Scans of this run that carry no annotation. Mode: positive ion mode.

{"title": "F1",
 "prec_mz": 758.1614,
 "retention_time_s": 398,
 "mz": [184.0735, 185.0760],
 "intensity": [100, 9]}

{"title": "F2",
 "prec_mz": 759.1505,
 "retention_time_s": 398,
 "mz": [184.0732, 185.0762, 186.0783],
 "intensity": [100, 21, 5]}

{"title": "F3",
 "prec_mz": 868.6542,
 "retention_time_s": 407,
 "mz": [184.0746, 810.6011, 868.6492],
 "intensity": [10, 100, 26]}

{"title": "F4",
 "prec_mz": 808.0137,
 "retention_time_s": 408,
 "mz": [184.0735, 185.0775, 625.5117, 749.5065, 786.5993, 787.6010, 788.6071],
 "intensity": [43, 4, 6, 6, 77, 100, 51]}

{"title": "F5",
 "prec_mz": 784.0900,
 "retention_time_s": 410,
 "mz": [125.0015, 184.0737, 185.0768, 784.0888],
 "intensity": [3, 100, 12, 3]}

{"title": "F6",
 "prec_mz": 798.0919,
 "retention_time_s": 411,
 "mz": [184.0733, 185.0763, 391.2848, 625.5178, 626.5161, 738.5102, 749.5067, 750.5089, 786.5959, 787.6020, 798.0906],
 "intensity": [100, 12, 4, 8, 5, 3, 12, 9, 89, 70, 35]}

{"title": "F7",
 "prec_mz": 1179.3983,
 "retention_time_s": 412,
 "mz": [184.0735, 744.5657, 766.5765, 774.5934, 786.5953, 787.5871, 794.5997, 808.5738, 808.6096, 809.5753, 810.5930, 812.6060],
 "intensity": [10, 6, 3, 4, 100, 6, 10, 7, 5, 3, 4, 4]}

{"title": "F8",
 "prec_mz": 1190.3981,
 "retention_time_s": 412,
 "mz": [184.0738, 720.6060, 759.6065, 760.5634, 771.6198, 773.5081, 774.5788, 774.6085, 775.5978, 782.5574, 786.5994, 787.5842, 787.6202, 794.6071, 796.6019, 796.6246, 797.5997, 797.6212, 808.5833, 809.5703, 809.6078, 809.6423, 810.5845, 811.6044, 812.6378, 818.6069, 831.6274, 834.5854],
 "intensity": [12, 5, 4, 5, 5, 5, 12, 13, 6, 4, 100, 6, 14, 5, 7, 5, 5, 8, 86, 9, 9, 4, 8, 9, 11, 12, 7, 9]}

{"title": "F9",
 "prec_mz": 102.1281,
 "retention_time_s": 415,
 "mz": [58.0703, 60.0481, 60.0848, 102.1296],
 "intensity": [2, 55, 35, 100]}

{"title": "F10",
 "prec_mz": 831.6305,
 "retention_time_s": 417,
 "mz": [184.0723, 185.0759, 186.0753, 506.3587, 528.3425, 603.5324, 629.5459, 648.5597, 648.5866, 653.5376, 689.4550, 744.5735, 748.5893, 772.5182, 772.5623, 773.6160, 812.6070, 828.9562, 829.0175],
 "intensity": [95, 27, 6, 22, 15, 53, 13, 5, 7, 3, 10, 100, 3, 3, 18, 11, 9, 6, 4]}

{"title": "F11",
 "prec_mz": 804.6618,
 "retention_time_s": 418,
 "mz": [184.0728, 746.6048, 804.6562],
 "intensity": [15, 100, 45]}

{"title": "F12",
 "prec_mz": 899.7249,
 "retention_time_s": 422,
 "mz": [184.0740, 812.6168, 817.5768],
 "intensity": [9, 100, 3]}

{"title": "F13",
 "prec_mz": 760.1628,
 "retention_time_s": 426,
 "mz": [125.0000, 184.0736, 185.0766, 742.6306],
 "intensity": [4, 100, 14, 4]}

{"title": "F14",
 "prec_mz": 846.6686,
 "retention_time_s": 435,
 "mz": [184.0737, 413.2545, 788.6151],
 "intensity": [27, 4, 100]}

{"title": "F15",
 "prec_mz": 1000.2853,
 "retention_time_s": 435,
 "mz": [268.0041, 281.0602, 282.0557, 341.0315, 343.0151, 355.0738, 356.0685, 371.0915, 371.1021, 372.0963, 373.0809, 429.0780, 431.0901, 445.1338, 446.1244, 447.1183, 447.1418, 503.1014, 520.1324, 521.1429, 605.3005, 605.3137, 788.6107, 790.5193, 791.5166, 833.6553, 965.2717, 1000.2849],
 "intensity": [2, 5, 2, 2, 5, 14, 9, 3, 11, 7, 3, 6, 7, 6, 14, 5, 3, 4, 5, 3, 12, 5, 2, 14, 7, 2, 18, 100]}

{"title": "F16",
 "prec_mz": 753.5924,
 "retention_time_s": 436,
 "mz": [203.1799, 269.2261, 294.3145, 295.3189, 307.3011, 308.3043, 361.2739, 362.2777, 392.2929, 393.2964, 484.2789, 485.2853, 611.5373, 612.5425, 735.5508],
 "intensity": [5, 4, 4, 3, 5, 4, 74, 100, 67, 60, 7, 10, 4, 63, 10]}

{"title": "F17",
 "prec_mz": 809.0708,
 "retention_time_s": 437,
 "mz": [146.9818, 184.0737, 580.5400, 585.5876, 600.5736, 601.5036, 624.5579, 624.5850, 625.5295, 625.5701, 650.5828, 724.5581, 725.5634, 748.5552, 748.5787, 749.5623, 750.5742, 750.6108, 751.5502, 774.5729, 775.5860, 781.6042, 783.6117, 783.6377, 784.6239, 784.6648, 799.6420, 809.0728],
 "intensity": [4, 28, 12, 8, 5, 5, 10, 10, 6, 56, 13, 6, 15, 9, 5, 100, 10, 4, 4, 14, 9, 5, 11, 39, 50, 13, 5, 19]}

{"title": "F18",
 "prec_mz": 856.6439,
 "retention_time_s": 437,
 "mz": [184.0743, 219.1750, 220.1795, 614.5626, 628.5964, 673.5303, 754.5762, 755.5789, 761.5081, 769.5974, 769.6228, 791.5477, 793.5016, 793.5384, 797.5359, 798.6354, 826.5839, 848.6519, 856.6400],
 "intensity": [10, 2, 1, 1, 1, 1, 1, 3, 1, 1, 1, 1, 1, 1, 1, 16, 1, 1, 100]}

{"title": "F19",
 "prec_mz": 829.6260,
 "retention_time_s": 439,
 "mz": [184.0737, 385.2740, 386.2794, 444.3228, 445.3319, 605.5490, 688.5667, 728.5662, 770.4811, 770.5821, 771.6032, 773.6235, 798.6389, 811.6622, 811.7076, 820.6326, 821.6398, 822.6445, 824.6420, 825.6611],
 "intensity": [100, 9, 8, 6, 4, 29, 6, 8, 5, 4, 9, 6, 3, 3, 3, 9, 21, 13, 4, 5]}

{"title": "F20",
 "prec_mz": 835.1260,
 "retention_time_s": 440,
 "mz": [184.0726, 185.0772, 281.0478, 342.0194, 355.0710, 356.0706, 371.1003, 372.1097, 429.0923, 430.0865, 445.1242, 446.1172, 650.5802, 651.5880, 652.5834, 653.5486, 747.5823, 774.5790, 775.5862, 776.5864, 777.5467, 777.6415, 799.6581, 809.6570, 814.6372, 821.6495, 822.6582, 835.1231],
 "intensity": [56, 7, 9, 7, 26, 18, 26, 26, 9, 12, 17, 14, 28, 94, 22, 8, 9, 44, 100, 55, 15, 9, 9, 21, 8, 13, 8, 85]}

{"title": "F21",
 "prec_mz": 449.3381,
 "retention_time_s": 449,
 "mz": [59.0634, 162.9468, 262.2545, 410.3018, 419.3106, 449.3373],
 "intensity": [67, 2, 2, 3, 22, 100]}

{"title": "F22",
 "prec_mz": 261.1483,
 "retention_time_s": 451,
 "mz": [88.1083, 98.9772, 99.9817, 118.9456, 141.0000, 141.0114, 141.0324, 158.9975, 159.0311, 159.9930, 160.0393, 174.1101, 200.0602],
 "intensity": [3, 100, 27, 7, 6, 12, 16, 34, 64, 26, 46, 18, 36]}

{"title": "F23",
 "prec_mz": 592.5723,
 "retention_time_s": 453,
 "mz": [250.2510, 262.2535, 264.2690, 280.2652, 556.5428, 574.5532, 592.5674],
 "intensity": [3, 37, 7, 5, 9, 100, 35]}

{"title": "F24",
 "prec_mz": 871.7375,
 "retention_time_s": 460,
 "mz": [184.0730, 813.6835, 871.7338],
 "intensity": [14, 100, 21]}

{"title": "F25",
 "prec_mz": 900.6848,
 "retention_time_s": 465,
 "mz": [184.0727, 813.6827, 841.5972, 842.6627, 900.6794],
 "intensity": [13, 75, 5, 5, 100]}

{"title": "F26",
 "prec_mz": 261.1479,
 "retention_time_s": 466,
 "mz": [98.9767, 99.9835, 136.1131, 140.0003, 141.0056, 141.0182, 158.9973, 159.0331, 160.0011, 160.0368, 201.0211, 201.0628, 220.0569],
 "intensity": [100, 39, 7, 42, 18, 11, 43, 29, 27, 45, 18, 39, 5]}

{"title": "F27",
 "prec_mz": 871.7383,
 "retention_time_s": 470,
 "mz": [184.0730, 811.6718, 813.6813, 871.7361],
 "intensity": [11, 3, 100, 38]}

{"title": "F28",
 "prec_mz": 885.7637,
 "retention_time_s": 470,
 "mz": [184.0730, 825.6704, 827.6917],
 "intensity": [12, 8, 100]}

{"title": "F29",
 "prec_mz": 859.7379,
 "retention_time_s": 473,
 "mz": [184.0732, 801.6823, 859.7366],
 "intensity": [14, 100, 19]}

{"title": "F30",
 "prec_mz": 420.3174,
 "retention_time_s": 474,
 "mz": [86.0993, 88.1148, 136.9308, 149.0222, 162.9463, 184.0715, 222.0166, 222.0226, 250.2487, 264.2687, 264.2829, 281.0158, 288.0793, 297.0200, 312.9923, 313.0088, 325.0405, 329.1662, 337.1903, 337.2377, 355.0862, 361.2256, 385.3468, 403.0595, 403.2280, 403.2518, 411.3160, 420.3189],
 "intensity": [3, 3, 2, 6, 12, 2, 2, 2, 4, 6, 2, 3, 2, 4, 5, 5, 15, 4, 1, 1, 3, 2, 4, 2, 2, 3, 25, 100]}

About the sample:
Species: Homo sapiens
Run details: material: plasma; treatment: rest; method: reversed-phase LC-MS, positive mode, QTOF; clinical group: scleroderma with PAH
Data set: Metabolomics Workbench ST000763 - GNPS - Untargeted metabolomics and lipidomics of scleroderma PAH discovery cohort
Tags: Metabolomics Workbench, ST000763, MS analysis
